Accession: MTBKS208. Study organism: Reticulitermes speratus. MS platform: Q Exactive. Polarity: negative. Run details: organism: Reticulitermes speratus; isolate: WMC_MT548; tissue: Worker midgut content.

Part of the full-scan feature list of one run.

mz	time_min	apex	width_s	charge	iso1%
520.7762	3.67	1.3e4	13	-	-
543.7968	3.67	1.3e4	15	-	-
403.8485	3.70	2.3e4	77	-	-
268.9721	3.70	2.0e4	26	-	-
411.8383	3.70	1.5e4	34	-	-
568.7700	3.74	2.1e4	27	-	-
441.8350	3.74	2.0e4	49	-	-
374.8455	3.74	2.0e4	78	-	-
478.8475	3.74	2.0e4	52	-	-
345.8923	3.74	1.5e4	38	-	-
260.9830	3.77	1.7e4	55	-	-
346.9238	3.77	1.5e4	27	-	-
396.8369	3.80	4.2e4	13	-	-
456.8844	3.80	4.0e4	89	-	-
484.7892	3.80	3.6e4	6	-	-
326.8296	3.80	3.5e4	16	-	-
453.8198	3.80	3.5e4	14	-	-
340.8352	3.80	3.4e4	13	-	-
408.8597	3.80	3.3e4	67	-	-
406.8459	3.80	3.2e4	41	-	-
459.8032	3.80	3.0e4	16	-	-
296.9128	3.80	2.7e4	18	-	-
468.8161	3.80	2.6e4	46	-	-
342.8243	3.80	2.4e4	46	-	-
450.8444	3.80	2.3e4	13	-	-
318.8931	3.80	2.1e4	64	-	-
268.8738	3.80	2.1e4	31	-	-
339.8378	3.80	2.0e4	27	-	-
380.8994	3.80	1.9e4	64	-	-
230.9856	3.80	1.7e4	64	-	-
660.7088	3.80	1.7e4	34	-	-
359.9955	3.80	1.7e4	29	-	-
325.8325	3.80	1.6e4	11	-	-
494.7883	3.80	1.5e4	21	-	-
391.8987	3.80	1.5e4	22	-	-
573.7873	3.80	1.4e4	8	-	-
326.8518	3.80	1.4e4	29	-	-
270.9001	3.80	1.3e4	12	-	-
327.8865	3.80	1.3e4	18	-	-
321.9043	3.84	2.4e4	91	-	-
